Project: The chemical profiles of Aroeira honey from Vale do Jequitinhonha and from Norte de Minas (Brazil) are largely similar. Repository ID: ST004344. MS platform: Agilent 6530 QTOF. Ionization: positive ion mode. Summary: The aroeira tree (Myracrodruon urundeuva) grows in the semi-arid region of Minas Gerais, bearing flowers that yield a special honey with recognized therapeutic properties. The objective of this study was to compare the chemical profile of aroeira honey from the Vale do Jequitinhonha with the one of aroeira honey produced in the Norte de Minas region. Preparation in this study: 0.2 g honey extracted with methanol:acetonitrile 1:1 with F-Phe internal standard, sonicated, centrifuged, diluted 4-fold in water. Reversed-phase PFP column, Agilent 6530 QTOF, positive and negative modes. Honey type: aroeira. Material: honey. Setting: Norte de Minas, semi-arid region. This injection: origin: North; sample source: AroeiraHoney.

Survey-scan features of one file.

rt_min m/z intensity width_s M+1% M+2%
11.95 352.100 1.3e3 5 - -
11.95 261.132 1.3e3 6 - -
11.95 139.005 1.2e3 7 - -
11.95 477.819 1.2e3 8 - -
11.95 128.141 1.2e3 7 - -
11.95 421.206 1.1e3 7 - -
11.95 293.171 1.0e3 5 - -
11.95 350.230 1.0e3 4 - -
11.96 455.180 2.5e3 6 33 48
11.96 268.062 2.2e3 25 - -
11.96 331.110 2.0e3 4 - -
11.96 308.138 1.4e3 4 - -
11.96 265.142 1.4e3 3 - -
11.96 589.312 1.3e3 10 - -
11.96 150.126 1.2e3 5 - -
11.96 152.983 1.0e3 3 - -
11.97 396.177 2.2e3 4 35 -
11.97 149.058 2.2e3 5 - -
11.97 369.058 2.0e3 15 - -
11.97 123.114 1.6e3 5 - -
11.97 346.120 1.1e3 3 - -
11.97 131.081 1.0e3 7 - -
11.98 315.149 4.0e3 6 33 -
11.98 220.109 3.9e3 4 - -
11.98 176.983 2.6e3 4 - -
11.98 247.128 1.7e3 6 - -
11.98 201.121 1.6e3 13 - -
11.98 251.157 1.4e3 3 - -
11.98 137.961 1.1e3 8 - -
11.99 367.063 3.9e3 44 - -
11.99 397.137 1.9e3 3 - -
11.99 130.063 1.8e3 9 - -
11.99 346.151 1.8e3 7 - -
11.99 384.190 1.3e3 8 - -
11.99 221.114 1.2e3 14 - -
11.99 149.094 1.2e3 4 - -
11.99 363.171 1.1e3 9 - -
11.99 303.146 1.0e3 5 - -
12.00 297.109 2.4e3 5 26 -
12.00 943.993 1.8e3 7 - -
12.00 153.087 1.3e3 6 - -
12.00 150.089 1.2e3 5 - -
12.00 428.164 1.1e3 7 - -
12.00 261.040 1.1e3 8 - -
12.00 257.116 1.9e3 6 - -
12.00 105.067 1.7e3 16 - -
12.00 273.128 1.5e3 5 - -
12.00 241.088 1.3e3 4 - -
12.00 281.044 1.2e3 6 - -
12.00 165.089 1.2e3 11 - -
12.00 277.177 1.2e3 3 - -
12.00 186.150 1.1e3 4 - -
12.00 207.027 1.1e3 6 - -
12.00 167.032 1.1e3 8 - -
12.00 363.110 1.0e3 4 - -
12.00 105.030 1.0e3 3 - -
12.01 158.151 3.7e3 36 - -
12.01 450.240 3.0e3 4 44 -
12.01 186.146 1.7e3 11 - -
12.01 368.065 1.2e3 14 - -
12.01 158.188 1.1e3 5 - -
12.01 311.108 9.8e2 6 - -
12.02 405.244 2.8e3 10 - -
12.02 313.123 2.6e3 6 24 -
12.02 353.241 2.5e3 3 - -
12.02 273.169 2.2e3 6 - -
12.02 367.125 2.0e3 3 - -
12.02 336.139 1.9e3 3 - -
12.02 351.137 1.2e3 3 - -
12.02 428.155 1.2e3 5 - -
12.02 136.109 1.1e3 3 - -
12.02 200.103 1.1e3 4 - -
12.02 476.211 1.1e3 5 - -
12.03 133.925 2.2e3 25 - -
12.03 151.030 1.1e3 6 - -
12.05 106.066 2.4e3 5 - -
12.05 240.943 2.0e3 5 - -
12.05 244.942 1.8e3 5 - -
12.05 123.099 1.7e3 5 - -
12.06 182.962 3.5e3 6 - -
12.06 158.997 3.5e3 5 - -
12.06 139.963 3.4e3 4 - -
12.06 140.961 2.7e3 7 - -
12.06 186.981 1.6e3 3 - -
12.06 238.140 1.4e3 5 - -
12.06 112.958 1.4e3 2 - -
12.06 223.097 1.4e3 5 - -
12.06 223.133 1.3e3 7 - -
12.07 158.154 2.1e3 4 - -
12.08 127.039 2.6e3 5 - -
12.08 113.965 2.1e3 4 - -
12.08 198.148 1.7e3 8 - -
12.08 227.129 1.6e3 5 - -
12.08 136.932 1.3e3 4 - -
12.08 319.115 1.1e3 7 - -
12.09 118.087 1.7e3 5 - -
12.09 100.933 1.5e3 6 - -
12.09 335.102 1.5e3 3 - -
12.09 108.081 1.1e3 5 - -
12.10 413.267 2.6e3 5 35 -
12.10 151.035 2.6e3 5 - -
12.10 160.077 1.7e3 4 - -
12.10 148.112 1.5e3 5 - -
12.10 141.091 1.4e3 5 - -
12.10 195.100 1.4e3 4 - -
12.10 173.080 1.1e3 6 - -
12.10 393.298 1.0e3 5 - -
12.10 302.145 2.1e3 5 - -
12.10 121.030 1.8e3 5 - -
12.11 111.010 2.8e3 2 - -
12.11 299.089 2.4e3 5 - -
12.11 205.083 2.0e3 8 - -
12.11 115.958 1.9e3 4 - -
12.11 112.007 1.9e3 3 - -
12.11 155.108 1.5e3 5 - -
12.11 241.944 1.5e3 5 - -
12.11 143.002 1.3e3 5 - -
12.11 103.076 1.2e3 5 - -
12.11 148.038 1.1e3 3 - -
12.12 335.139 2.4e3 5 - -
12.12 329.172 1.1e3 3 - -
12.13 453.782 1.4e3 2 - -
